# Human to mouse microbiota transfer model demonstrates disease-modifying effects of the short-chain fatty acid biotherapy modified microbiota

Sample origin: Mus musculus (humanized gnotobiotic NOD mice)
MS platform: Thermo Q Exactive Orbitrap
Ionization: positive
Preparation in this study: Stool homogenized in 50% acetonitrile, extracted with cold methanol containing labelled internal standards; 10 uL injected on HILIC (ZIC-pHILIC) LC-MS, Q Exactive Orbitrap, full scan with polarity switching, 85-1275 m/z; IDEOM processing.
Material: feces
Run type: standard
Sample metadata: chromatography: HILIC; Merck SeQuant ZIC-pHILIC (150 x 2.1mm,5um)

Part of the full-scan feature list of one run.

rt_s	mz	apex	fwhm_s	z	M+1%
210	303.2897	9.3e6	35	-	-
210	322.0780	1.9e6	38	-	-
210	438.2338	1.5e6	26	-	-
210	304.2484	1.4e6	31	-	-
210	311.1647	1.2e6	44	1	25
211	332.1199	7.1e6	31	-	-
211	279.2322	1.8e6	21	-	-
211	284.2954	1.7e6	38	1	25
211	466.2997	1.6e6	27	-	-
211	253.2529	1.4e6	24	-	-
212	267.1723	1.5e6	22	-	-
212	484.3104	1.2e6	27	-	-
212	271.2271	1.2e6	16	-	-
213	434.2448	2.2e6	33	-	-
213	330.2642	1.1e6	23	-	-
213	506.2919	1.1e6	20	-	-
213	205.0864	9.7e5	27	-	-
213	313.2375	8.5e5	23	-	-
215	458.2354	2.1e6	30	-	-
215	119.0860	1.6e6	36	-	-
215	292.2849	1.6e6	30	1	26
215	277.1801	9.3e5	20	-	-
216	501.3368	4.2e6	24	1	33
216	306.3005	3.0e6	35	-	-
216	304.2932	1.8e6	29	-	-
216	308.2797	1.7e6	29	-	-
216	219.1748	1.2e6	35	-	-
216	283.2828	1.0e6	28	-	-
216	281.1387	9.0e5	27	-	-
217	432.2385	4.2e7	35	1	27
217	279.1594	6.9e6	34	-	-
217	289.2739	2.6e6	31	1	23
217	275.2585	1.6e6	34	1	24
217	415.2119	1.9e7	37	-	-
217	248.0592	2.2e6	42	-	-
217	368.2274	2.2e6	26	-	-
218	263.1492	4.0e7	20	1	14
218	223.0638	1.5e7	38	-	-
218	280.2638	4.1e6	36	-	-
218	173.0812	3.7e6	20	-	-
